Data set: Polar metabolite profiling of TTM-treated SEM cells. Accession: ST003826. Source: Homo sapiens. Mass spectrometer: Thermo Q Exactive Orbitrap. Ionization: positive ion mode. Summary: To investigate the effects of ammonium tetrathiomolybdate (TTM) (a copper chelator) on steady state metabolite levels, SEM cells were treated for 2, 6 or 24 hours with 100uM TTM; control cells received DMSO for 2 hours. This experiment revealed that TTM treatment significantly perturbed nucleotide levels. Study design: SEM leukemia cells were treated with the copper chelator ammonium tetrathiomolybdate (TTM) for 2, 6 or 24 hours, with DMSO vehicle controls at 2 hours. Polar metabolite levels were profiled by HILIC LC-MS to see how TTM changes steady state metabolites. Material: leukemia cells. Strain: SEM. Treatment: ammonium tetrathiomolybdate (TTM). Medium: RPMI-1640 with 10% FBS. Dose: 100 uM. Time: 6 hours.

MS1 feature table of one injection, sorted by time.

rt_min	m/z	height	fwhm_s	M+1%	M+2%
8.62	258.141	2.1e5	7	-	-
8.62	327.109	2.1e5	11	-	-
8.62	332.147	2.0e5	15	-	-
8.62	351.112	1.9e5	7	-	-
8.62	448.364	1.8e5	16	-	-
8.62	98.984	1.7e5	10	-	-
8.64	288.108	9.0e5	57	-	-
8.64	328.105	8.9e5	17	-	-
8.64	259.108	8.3e5	14	-	-
8.64	251.124	7.1e5	16	-	-
8.64	333.060	4.7e5	17	-	-
8.64	432.145	3.5e5	11	-	-
8.64	133.063	3.2e5	13	-	-
8.64	316.164	2.6e5	11	-	-
8.64	103.059	2.6e5	36	-	-
8.64	294.110	2.2e5	13	-	-
8.64	135.102	2.2e5	12	-	-
8.66	125.000	8.0e5	13	-	-
8.66	355.024	7.7e5	23	-	-
8.66	251.096	5.4e5	30	-	-
8.66	431.088	5.2e5	25	-	-
8.66	182.045	4.4e5	20	-	-
8.66	374.076	3.8e5	6	-	-
8.66	362.075	3.3e5	8	-	-
8.66	305.068	3.0e5	7	-	-
8.66	397.042	2.9e5	8	-	-
8.66	462.363	2.7e5	125	-	-
8.66	475.019	2.1e5	5	-	-
8.66	288.056	1.8e5	18	-	-
8.67	352.125	1.0e6	57	-	-
8.67	363.071	8.6e5	14	-	-
8.67	159.077	8.2e5	17	-	-
8.67	135.096	5.1e5	13	-	-
8.67	323.109	3.9e5	22	-	-
8.67	357.120	3.9e5	10	-	-
8.67	379.045	3.0e5	9	-	-
8.67	299.124	2.7e5	28	-	-
8.67	114.067	2.4e5	8	-	-
8.67	452.141	2.3e5	30	-	-
8.67	318.130	2.3e5	14	-	-
8.67	460.148	2.3e5	13	-	-
8.67	193.134	2.2e5	50	-	-
8.67	349.020	2.1e5	8	-	-
8.67	226.092	1.9e5	16	-	-
8.67	131.118	1.6e5	8	-	-
8.69	304.114	5.4e5	16	-	-
8.69	410.990	2.7e5	22	-	-
8.69	258.055	2.3e5	23	-	-
8.69	275.096	1.8e5	7	-	-
8.71	198.040	7.8e5	16	-	-
8.71	205.082	6.3e5	37	-	-
8.71	158.166	4.4e5	126	-	-
8.71	422.130	3.7e5	57	-	-
8.71	430.137	3.5e5	9	-	-
8.71	219.117	3.3e5	30	-	-
8.71	379.031	3.3e5	14	-	-
8.71	149.045	3.1e5	13	-	-
8.71	179.075	2.9e5	21	-	-
8.71	246.061	2.4e5	21	-	-
8.71	482.152	2.3e5	22	-	-
8.71	421.336	2.2e5	89	-	-
8.71	237.170	1.8e5	44	-	-
8.73	287.077	4.8e5	17	-	-
8.73	426.125	3.0e5	21	-	-
8.73	484.167	2.5e5	13	-	-
8.73	470.152	2.4e5	20	-	-
8.73	273.072	2.3e5	18	-	-
8.73	405.210	2.2e5	10	-	-
8.73	284.098	2.1e5	15	-	-
8.73	412.146	2.0e5	23	-	-
8.73	306.130	1.9e5	14	-	-
8.73	418.093	1.9e5	7	-	-
8.73	446.131	1.9e5	7	-	-
8.75	489.141	7.4e5	28	-	-
8.75	204.044	6.9e5	36	-	-
8.75	440.141	4.1e5	32	-	-
8.75	211.072	2.6e5	51	-	-
8.75	142.134	2.2e5	38	-	-
8.75	177.087	1.9e5	10	-	-
8.77	318.119	6.3e5	64	-	-
8.77	261.058	5.2e5	23	-	-
8.77	365.119	5.2e5	16	-	-
8.77	360.141	5.0e5	17	-	-
8.77	300.120	4.2e5	15	-	-
8.77	382.135	4.1e5	61	-	-
8.77	367.135	3.5e5	21	-	-
8.77	384.114	3.4e5	15	-	-
8.77	428.037	2.3e5	28	-	-
8.77	389.120	2.3e5	23	-	-
8.77	372.093	2.0e5	22	-	-
8.77	665.166	1.9e5	26	-	-
8.77	282.061	1.8e5	20	-	-
8.77	454.157	1.8e5	18	-	-
8.77	402.104	1.7e5	20	-	-
8.77	314.098	1.7e5	16	-	-
8.77	378.140	1.7e5	24	-	-
8.79	148.061	8.2e5	13	-	-
8.79	410.131	6.7e5	15	-	-
8.79	356.073	3.3e5	32	-	-
8.79	354.140	2.6e5	45	-	-
8.79	211.020	2.5e5	24	-	-
8.79	164.092	2.3e5	20	-	-
8.79	406.135	2.0e5	15	-	-
8.79	197.093	1.7e5	13	-	-
8.79	291.070	1.5e5	10	-	-
8.83	345.093	3.5e5	20	-	-
8.83	544.176	3.1e5	29	-	-
8.83	298.056	2.3e5	10	-	-
8.83	335.146	1.8e5	12	-	-
8.83	337.125	1.6e5	7	-	-
8.83	401.120	1.5e5	13	-	-
8.83	237.109	1.4e5	8	-	-
8.85	257.066	7.1e5	13	-	-
8.85	371.043	4.4e5	32	-	-
8.85	171.186	2.6e5	231	-	-
8.85	272.088	2.4e5	10	-	-
8.85	144.175	2.2e5	49	-	-
8.85	353.119	2.0e5	14	-	-
8.85	269.066	2.0e5	15	-	-
8.85	215.103	1.8e5	15	-	-
8.85	230.114	1.7e5	28	-	-
8.85	305.087	1.6e5	10	-	-
8.85	227.067	1.6e5	15	-	-
8.85	158.082	1.5e5	5	-	-
8.87	323.096	3.5e5	15	-	-
8.87	137.071	1.9e5	45	-	-
8.87	253.112	1.9e5	23	-	-
8.87	248.036	1.8e5	31	-	-
8.87	448.365	1.7e5	42	-	-
8.87	276.120	1.5e5	10	-	-
8.89	333.023	1.6e5	10	-	-
8.90	329.146	2.8e5	27	-	-
8.90	686.100	2.4e5	14	-	-
8.92	373.075	3.9e5	45	-	-
8.92	270.109	3.6e5	29	-	-
8.92	213.051	3.3e5	12	-	-
8.92	396.151	3.1e5	35	-	-
8.94	444.115	3.6e5	13	-	-
8.94	231.062	2.6e5	16	-	-
8.94	480.084	1.4e5	15	-	-
8.94	117.139	1.2e5	17	-	-
8.96	542.071	3.6e5	12	-	-
8.96	73.790	2.4e5	12	-	-
8.96	73.789	1.9e5	15	-	-
8.96	398.167	1.7e5	31	-	-
8.96	115.087	1.4e5	24	-	-
8.96	277.056	1.2e5	9	-	-
8.96	128.144	1.1e5	9	-	-
8.98	332.563	9.0e5	12	39	-
8.98	147.070	7.7e5	10	-	-
8.98	183.041	5.2e5	15	-	-
8.98	153.030	3.2e5	12	-	-
8.98	147.068	2.5e5	17	-	-
8.98	789.133	2.2e5	9	-	-
8.98	171.041	2.0e5	12	-	-
8.98	243.062	1.8e5	33	-	-
8.98	303.091	1.4e5	10	-	-
8.98	499.179	1.4e5	7	-	-
8.98	195.029	1.2e5	9	-	-
8.98	436.344	1.2e5	12	-	-
9.00	130.057	3.3e5	15	-	-
9.00	366.059	2.4e5	12	-	-
9.00	169.986	1.8e5	23	-	-
9.00	145.061	1.4e5	7	-	-
9.00	143.049	1.1e5	9	-	-
9.02	344.076	3.2e5	9	-	-
9.02	313.096	2.5e5	22	-	-
9.02	108.012	1.9e5	9	-	-
9.02	85.029	1.7e5	13	-	-
9.02	152.034	1.1e5	6	-	-
9.04	110.027	3.4e5	12	-	-
9.04	148.004	3.1e5	20	-	-
9.04	297.061	1.9e5	24	-	-
9.04	358.165	1.7e5	14	-	-
9.04	458.102	1.7e5	13	-	-
9.04	127.021	1.5e5	8	-	-
9.04	536.166	1.5e5	12	-	-
9.04	116.144	1.4e5	31	-	-
9.04	301.115	1.3e5	7	-	-
9.04	386.109	1.2e5	10	-	-
9.06	315.072	6.6e5	30	-	-
9.06	368.120	6.4e5	25	-	-
9.06	721.509	4.1e5	221	-	-
9.06	167.049	2.9e5	14	-	-
9.06	293.146	2.2e5	8	-	-
9.06	135.102	1.7e5	45	-	-
9.06	497.163	1.4e5	8	-	-
9.06	313.104	1.4e5	23	-	-
9.06	293.196	1.3e5	7	-	-
9.08	250.112	6.5e5	21	-	-
9.08	314.099	2.0e5	45	-	-
9.08	502.067	2.0e5	22	-	-
9.08	270.061	1.4e5	6	-	-
9.08	317.088	1.1e5	10	-	-
9.10	313.144	1.5e5	15	-	-
9.10	288.120	1.2e5	15	-	-
9.12	225.054	2.0e5	13	-	-
9.12	166.098	1.8e5	29	-	-
9.13	153.091	4.7e5	35	-	-
9.13	155.046	3.0e5	6	-	-
